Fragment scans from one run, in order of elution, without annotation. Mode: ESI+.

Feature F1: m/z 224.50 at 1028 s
149.022	999
205.159	735
200.201	389
177.057	309
217.115	302
206.161	271
220.178	268
159.065	260
214.089	245
165.059	221
205.120	216
93.070	211
207.160	210
222.109	198
167.070	172
121.028	161
219.171	158
91.055	156
165.131	154
211.181	149
178.124	148
95.086	138

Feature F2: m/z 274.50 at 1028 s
223.132	999
149.022	815
224.135	215
265.141	186
150.025	102
135.044	93
167.071	74
153.054	61
205.085	44
256.300	43
121.029	33
266.144	32
201.047	30
57.069	27
191.105	20

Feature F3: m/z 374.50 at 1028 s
149.025	999
351.195	789
370.269	549
353.222	519
365.287	503
354.284	489
333.241	416
305.245	357
352.201	354
371.318	339
325.239	339
103.073	334
175.132	332
367.170	330
347.272	328
337.258	309
293.206	274
372.309	270
367.237	260
315.232	242
365.228	222
341.093	222

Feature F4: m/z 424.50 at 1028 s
422.322	999
409.286	420
389.272	393
419.212	347
403.241	316
421.248	272
413.288	261
401.195	232
421.309	230
407.276	225
409.184	210
149.023	203
411.249	202
401.305	200
185.120	192
374.309	191
399.271	182
349.283	178
335.264	174
355.267	171
219.129	171
373.267	168

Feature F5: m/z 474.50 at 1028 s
184.072	999
185.076	111
313.275	43
125.000	38
465.339	33
86.096	24
466.334	24

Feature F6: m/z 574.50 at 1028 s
558.294	999
559.297	370
568.335	362
499.219	244
523.221	207
566.315	205
560.291	204
184.072	171
104.106	157
569.333	154
567.319	149
570.349	126
507.248	101
561.299	78
524.221	75
562.292	70
500.224	61
571.352	59
557.286	57
496.341	52
555.288	52
501.221	49

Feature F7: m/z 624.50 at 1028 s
616.178	999
617.182	552
618.185	113
614.184	78
557.168	73
615.190	41
558.168	41
610.183	30
534.297	29
619.184	26
606.297	22
355.072	21

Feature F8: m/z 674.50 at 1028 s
616.177	999
617.180	814
654.133	259
618.181	208
661.282	96
610.143	86
655.133	85
614.183	63
638.159	59
672.134	58
662.285	49
534.292	35
615.178	31
557.160	29
611.143	28
652.144	26
639.164	25

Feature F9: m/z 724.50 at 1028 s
655.136	999
616.176	613
701.144	570
656.127	376
611.141	337
702.142	302
673.138	274
534.296	264
654.128	261
617.182	220
657.141	160
612.139	146
558.294	143
710.428	121
708.429	117
184.074	113
700.144	110
648.109	107
618.182	107
707.436	106
676.123	106
610.137	104

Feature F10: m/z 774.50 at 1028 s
758.568	999
184.072	622
759.572	563
616.173	555
760.576	300
518.318	275
534.297	246
767.450	171
617.178	153
761.588	149
758.224	134
558.291	123
768.461	112
751.470	98
535.302	91
759.228	88
760.479	78
768.554	71
618.176	70
764.500	63
760.077	63
763.507	59

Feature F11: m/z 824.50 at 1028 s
534.297	999
616.174	819
808.496	784
518.317	592
820.528	537
810.547	462
816.459	406
809.502	366
617.181	364
806.570	288
558.301	283
808.575	257
519.332	254
535.291	254
817.480	210
811.518	209
429.371	187
821.514	174
822.522	152
818.580	152
184.074	150
582.303	150

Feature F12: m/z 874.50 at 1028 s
616.179	999
534.294	714
617.178	433
518.322	311
558.296	225
582.305	219
535.302	184
856.529	172
862.436	135
559.307	122
854.407	118
475.223	112
861.470	106
542.316	102
618.181	100
614.179	96
862.594	94
852.506	94
536.301	92
869.472	92
859.544	87
496.340	84

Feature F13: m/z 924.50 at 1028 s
534.294	999
616.175	997
617.183	379
558.299	350
535.298	262
920.304	248
518.322	224
654.139	220
582.301	204
618.193	204
559.295	184
536.300	151
906.575	141
655.126	135
901.485	121
922.009	118
908.595	116
921.300	110
921.510	110
918.604	109
475.223	109
902.554	108

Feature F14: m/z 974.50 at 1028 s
534.295	999
616.174	468
518.314	321
558.297	257
535.288	192
964.347	179
582.289	167
617.176	167
966.364	165
496.340	140
536.299	131
654.140	129
971.600	114
519.326	112
967.330	111
960.167	110
970.327	105
965.311	98
970.584	91
960.407	90
560.298	89
497.334	86

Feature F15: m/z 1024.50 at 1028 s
534.294	999
1015.666	669
1016.667	387
558.296	358
616.177	303
582.292	254
1013.652	248
1014.646	240
535.301	218
518.323	193
617.180	182
1017.673	173
536.290	150
1010.499	138
496.342	131
1001.541	107
520.330	105
519.332	104
1008.669	101
1022.577	97
1021.687	97
1009.509	96

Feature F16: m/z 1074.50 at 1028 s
534.296	999
1053.626	550
558.300	436
616.176	398
1061.654	361
535.303	311
582.294	261
1063.680	224
617.185	187
518.325	187
1064.655	155
1068.627	151
1070.465	151
1054.621	146
1062.657	142
1072.300	130
1060.448	129
1052.623	124
536.299	119
559.300	113
1061.368	111
1072.604	108

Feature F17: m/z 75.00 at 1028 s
59.049	999
69.042	148
60.050	97
61.029	75
60.080	67
58.028	61
53.001	46
53.040	37
70.063	34
65.038	33
72.078	31
61.084	28
55.055	27
56.048	20

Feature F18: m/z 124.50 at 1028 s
118.086	999
58.064	693
59.048	360
122.095	245
121.028	206
65.038	197
59.072	195
119.090	143
79.055	138
114.088	125
91.053	111
73.064	107
72.079	99
93.036	94
77.038	89
60.044	88
69.068	84
108.083	81
106.062	80
117.065	67
67.053	67
55.052	61

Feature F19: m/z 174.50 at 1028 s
158.154	999
135.043	544
149.023	537
163.037	290
135.106	270
133.064	237
158.094	186
107.051	170
91.056	170
162.104	164
164.140	158
77.040	156
105.069	155
151.113	153
73.065	149
159.069	146
79.055	142
119.064	140
169.075	138
123.115	133
132.082	133
93.064	129

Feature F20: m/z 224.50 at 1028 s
205.158	999
149.022	944
200.200	421
159.064	345
219.175	334
220.183	317
217.104	298
129.069	288
93.069	274
165.053	270
207.165	267
165.127	260
222.112	259
206.159	257
145.100	239
57.069	238
77.037	232
210.110	211
147.114	209
121.029	205
119.083	199
131.083	190

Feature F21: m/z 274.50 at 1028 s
223.133	999
149.023	604
224.136	192
265.145	187
135.043	100
150.026	88
167.071	82
153.053	58
256.303	55
266.150	48
205.087	42
121.027	38
57.070	25
197.121	24
209.119	23
251.200	22

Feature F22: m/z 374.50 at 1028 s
149.023	999
351.194	925
365.290	403
293.213	350
354.289	308
175.135	292
305.252	292
367.224	276
103.075	272
337.281	263
329.248	248
359.239	240
129.054	232
319.251	221
315.231	220
371.232	218
237.172	215
357.287	214
331.215	213
352.196	213
355.080	208
325.223	193

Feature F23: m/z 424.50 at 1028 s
422.328	999
408.319	663
415.265	642
410.305	473
407.279	460
409.191	415
419.236	400
185.115	389
411.278	386
349.274	373
409.283	366
421.252	360
341.014	326
391.294	321
331.245	311
367.288	310
149.022	309
409.346	308
422.272	284
386.145	279
403.239	277
413.306	271

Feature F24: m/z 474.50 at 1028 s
184.072	999
185.076	208
124.999	52
313.274	41
186.078	30
86.096	25
465.343	21

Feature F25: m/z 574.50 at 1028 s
558.299	999
559.303	380
568.343	377
499.222	230
184.075	210
566.325	201
523.223	188
560.299	178
104.108	170
567.318	170
569.342	146
570.351	139
507.247	99
496.341	96
313.275	87
562.309	68
500.229	64
561.301	63
518.326	60
524.229	58
557.281	56
534.301	49

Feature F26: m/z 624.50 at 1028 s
616.177	999
617.181	488
618.185	143
557.164	88
614.184	85
558.168	44
534.297	44
615.182	40
610.182	29
619.181	25
355.071	22
606.297	22

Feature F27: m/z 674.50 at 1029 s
616.177	999
617.182	452
654.134	202
618.181	129
661.282	84
655.135	82
614.185	78
610.143	72
534.296	63
638.156	47
672.145	45
557.163	37
662.296	32
615.187	31
611.146	25
661.180	23
639.157	22
652.142	21
619.190	21
663.402	20

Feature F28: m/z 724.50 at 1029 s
655.135	999
616.174	691
701.138	633
656.133	461
534.293	426
654.125	399
702.133	394
611.143	381
617.176	353
673.139	218
184.071	210
707.429	179
612.141	167
657.131	153
722.124	139
708.432	138
700.124	135
694.092	131
692.090	125
618.179	124
610.142	123
711.428	121

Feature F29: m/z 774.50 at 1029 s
758.566	999
759.566	560
184.073	528
534.295	400
616.173	347
760.573	330
518.318	213
617.181	172
767.460	164
761.575	139
752.473	103
770.505	98
535.299	92
582.293	70
762.558	69
765.394	69
761.221	67
751.460	67
760.056	65
763.489	64
758.205	64
227.198	63

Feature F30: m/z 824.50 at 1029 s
534.295	999
518.321	677
616.173	418
808.499	412
519.321	264
535.297	241
820.524	219
617.181	197
810.494	167
475.224	154
558.287	149
809.522	149
816.475	125
536.299	120
822.536	117
810.600	113
459.250	101
806.566	101
429.370	96
821.527	96
807.555	93
817.485	87

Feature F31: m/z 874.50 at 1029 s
534.299	999
616.180	786
518.324	440
617.183	414
535.299	296
536.302	285
558.299	224
858.553	152
582.296	145
475.222	129
851.494	124
542.316	117
867.464	113
519.324	99
559.302	80
614.182	79
868.491	74
866.410	73
537.315	72
618.187	67
566.330	64
496.344	62

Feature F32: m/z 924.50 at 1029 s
534.298	999
616.180	634
518.323	307
617.180	272
535.304	250
558.292	242
654.133	151
920.575	136
536.301	131
582.296	122
920.299	103
906.602	102
910.399	95
475.223	87
519.334	84
914.560	78
655.147	77
922.287	70
914.985	67
903.399	67
610.147	66
902.267	65

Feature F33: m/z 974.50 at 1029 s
534.295	999
616.171	337
535.297	301
518.319	271
496.338	198
558.292	137
536.297	129
582.294	112
962.644	109
475.223	104
617.176	104
519.319	87
966.374	86
497.341	85
766.033	85
972.621	75
961.574	69
559.308	69
966.311	67
957.929	67
654.131	65
966.684	63

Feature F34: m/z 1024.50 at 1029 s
534.294	999
1015.664	577
1013.654	375
1014.650	360
535.296	346
616.179	340
1016.669	298
518.322	277
558.294	183
496.346	145
536.292	127
582.293	127
1020.517	99
519.318	98
617.181	95
1022.666	91
520.341	90
1001.292	90
1010.519	82
475.220	82
1017.667	80
1010.631	74

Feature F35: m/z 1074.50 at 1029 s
534.298	999
1053.647	280
616.177	269
1063.675	256
535.299	209
1054.631	204
582.298	181
1061.650	174
558.303	164
518.323	146
1065.589	118
617.182	116
1055.647	114
1072.473	108
1069.463	108
536.302	103
1062.664	101
1060.631	100
1056.640	97
1061.386	97
1061.451	90
1064.643	90

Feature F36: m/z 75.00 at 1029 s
59.050	999
69.045	246
60.051	188
53.003	162
61.029	86
51.023	54
55.054	50
67.050	42
53.041	37
60.079	29
73.063	21
72.079	21

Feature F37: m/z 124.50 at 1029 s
118.086	999
58.065	641
59.050	462
122.094	232
59.073	207
65.039	206
121.030	169
72.082	150
114.093	125
73.065	124
77.039	110
110.088	109
118.063	89
57.071	77
107.077	75
108.078	72
91.056	69
117.063	66
121.097	66
80.048	65
119.087	62
104.107	57

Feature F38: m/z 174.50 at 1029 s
158.153	999
135.042	654
149.023	528
163.039	311
133.064	235
162.114	234
163.127	228
164.128	203
117.065	199
159.094	189
102.093	180
158.096	176
145.070	166
152.139	159
121.029	158
79.053	151
57.069	150
129.070	146
135.113	144
107.046	144
91.052	133
159.157	132

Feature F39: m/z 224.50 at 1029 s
149.023	999
205.157	956
220.183	414
165.059	407
207.163	330
159.064	305
77.039	299
200.200	295
135.044	281
93.069	271
214.089	269
219.172	266
206.162	263
177.054	238
91.055	233
207.036	221
129.064	213
221.192	198
165.123	193
121.064	179
158.027	178
140.997	178

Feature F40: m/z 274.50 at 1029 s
223.134	999
149.024	711
224.137	194
265.146	181
135.045	102
256.300	88
167.072	86
153.056	68
150.028	67
266.146	62
205.089	46
121.029	45
270.305	41
209.119	31
57.070	26
151.111	25
225.141	24
201.048	21

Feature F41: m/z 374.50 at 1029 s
149.024	999
351.198	799
367.194	563
355.074	510
266.998	422
333.246	372
365.287	368
371.098	355
354.279	295
315.239	285
305.247	260
259.177	258
175.136	254
372.320	234
129.054	231
363.269	231
365.219	225
351.254	220
352.193	206
358.212	206
155.101	203
363.192	201

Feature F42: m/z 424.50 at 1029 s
422.326	999
408.319	773
409.317	639
389.273	515
401.315	459
421.241	459
403.322	439
407.273	397
147.065	364
419.240	357
403.238	351
295.099	347
149.026	340
387.151	332
410.314	320
411.318	320
279.242	311
133.088	296
373.275	294
207.032	290
407.217	286
375.309	286

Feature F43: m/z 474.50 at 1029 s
184.072	999
185.076	213
125.000	61
313.274	51
186.078	37
86.095	30
466.334	20

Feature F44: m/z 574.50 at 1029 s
558.296	999
568.342	385
559.300	352
184.075	279
496.342	252
499.221	243
566.315	191
560.296	190
567.321	187
523.226	175
569.341	171
570.355	171
104.108	157
518.324	109
562.298	107
555.289	101
561.310	94
507.254	93
520.342	88
571.365	78
497.345	78
534.292	67

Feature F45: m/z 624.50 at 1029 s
616.174	999
617.181	460
618.183	139
614.183	92
557.161	92
534.293	71
615.186	51
558.164	48
610.188	40
619.179	31
612.182	24
355.068	24
535.294	21
611.186	21
363.288	20
605.292	20

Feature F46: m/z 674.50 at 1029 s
616.176	999
617.180	594
654.134	222
618.184	133
655.136	99
610.145	86
661.285	84
534.295	76
614.183	69
638.158	65
672.145	61
611.140	36
662.286	36
615.182	31
557.161	30
652.126	29
656.157	28
639.166	24
619.185	22

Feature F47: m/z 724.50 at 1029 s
655.142	999
616.177	540
701.144	530
534.298	453
656.137	405
611.142	360
702.147	313
673.148	235
654.134	230
617.177	164
676.124	143
535.301	140
674.165	139
227.204	130
657.138	114
719.477	110
184.075	109
610.150	100
722.124	99
711.456	98
612.146	96
558.303	95

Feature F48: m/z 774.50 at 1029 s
758.569	999
759.574	587
184.075	562
534.296	487
616.176	399
518.316	267
760.583	249
761.605	130
770.510	125
617.181	115
767.466	114
535.298	103
759.233	99
751.465	94
752.440	94
758.221	91
558.302	91
737.443	86
760.215	76
755.346	63
757.420	62
475.221	60

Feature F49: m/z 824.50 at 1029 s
534.297	999
518.325	534
535.300	347
616.176	274
519.330	223
808.502	219
809.502	131
475.217	124
536.297	122
820.536	118
806.569	113
617.190	99
810.514	92
558.298	91
816.475	88
459.253	78
184.075	75
582.289	70
808.283	57
821.510	56
818.486	56
817.482	56

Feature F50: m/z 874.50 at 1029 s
534.293	999
616.174	559
535.296	352
518.316	348
617.176	287
475.217	134
558.291	133
536.299	130
862.567	96
519.315	77
865.447	76
857.436	73
854.389	71
870.542	69
853.517	66
851.297	66
872.540	64
863.599	62
582.302	60
583.297	60
559.303	59
618.182	58

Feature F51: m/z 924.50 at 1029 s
534.296	999
616.172	511
535.295	317
518.318	260
558.286	195
617.176	186
519.324	114
654.128	112
536.296	108
582.285	98
915.981	91
910.530	86
475.226	81
922.336	79
920.287	72
918.609	72
915.482	72
921.299	67
618.188	65
922.041	62
913.448	62
906.518	62

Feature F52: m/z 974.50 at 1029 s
534.292	999
518.321	387
535.297	330
496.336	308
616.175	295
536.291	164
967.348	112
617.174	98
558.296	95
966.356	87
519.321	87
475.214	77
582.291	71
970.399	70
964.335	67
956.539	65
950.517	65
184.074	60
954.568	59
969.887	57
497.342	56
970.612	49

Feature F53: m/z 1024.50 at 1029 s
534.293	999
1015.669	593
1013.648	430
535.297	374
1016.670	344
1014.645	313
518.321	296
616.173	255
536.294	151
558.297	119
1017.678	96
582.301	95
496.343	91
475.226	88
519.321	87
1022.641	85
1012.604	71
1004.262	65
1003.639	64
617.166	63
1015.513	62
559.301	61

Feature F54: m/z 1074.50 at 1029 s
534.294	999
535.299	323
1053.622	294
616.174	210
1054.634	166
1061.656	159
518.320	133
558.292	131
1064.691	121
1063.674	120
617.177	108
475.224	96
536.294	96
1050.620	94
1062.640	89
1058.654	86
1059.628	73
1059.861	72
1069.475	68
582.314	68
519.326	66
1062.448	63

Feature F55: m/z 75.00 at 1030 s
59.048	999
69.045	177
53.000	95
61.025	83
70.064	74
60.050	61
53.038	39
58.065	38
60.078	32
73.063	30
72.081	30
51.021	30

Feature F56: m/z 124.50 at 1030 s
118.087	999
58.066	560
59.073	249
59.049	221
65.038	181
72.081	168
121.030	160
73.064	130
93.056	93
56.053	88
91.054	79
80.050	68
122.096	65
60.045	57
109.011	54
108.048	54
108.080	54
114.096	52
55.054	49
77.037	48
70.065	46
120.083	46

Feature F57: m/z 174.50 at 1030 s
158.152	999
135.042	409
149.022	346
162.111	236
169.081	220
163.038	175
163.121	174
105.069	174
170.096	164
93.068	160
115.052	156
102.091	151
118.073	149
158.095	148
133.065	139
107.045	134
81.068	127
143.082	125
141.061	124
165.083	123
91.052	123
172.106	122

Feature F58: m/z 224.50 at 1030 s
149.023	999
205.158	717
159.064	349
207.167	289
200.203	258
145.103	257
165.053	229
77.038	222
220.186	205
203.145	202
209.135	192
217.103	185
91.054	179
222.114	172
73.064	169
177.053	168
131.088	167
173.082	166
221.078	152
121.029	148
93.068	145
135.045	142

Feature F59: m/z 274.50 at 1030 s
223.134	999
149.024	773
265.146	201
224.137	193
135.045	96
150.029	80
256.302	75
167.071	65
205.088	65
153.056	58
266.151	44
57.071	36
121.027	32
270.276	28
209.121	27
225.143	26
197.117	26
123.047	23

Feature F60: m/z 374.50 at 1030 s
149.023	999
351.194	881
365.285	678
333.246	423
305.249	404
355.074	400
367.201	383
335.295	310
365.157	302
175.138	301
354.284	291
363.243	285
359.069	278
319.270	276
369.155	266
103.074	258
371.315	253
359.218	241
366.298	236
59.050	233
293.214	231
327.252	230

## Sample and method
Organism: Homo sapiens
MS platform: TripleTOF 5600+
This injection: clinical group: NASH without carcinoma; method: SWATH positive mode; material: serum
Project: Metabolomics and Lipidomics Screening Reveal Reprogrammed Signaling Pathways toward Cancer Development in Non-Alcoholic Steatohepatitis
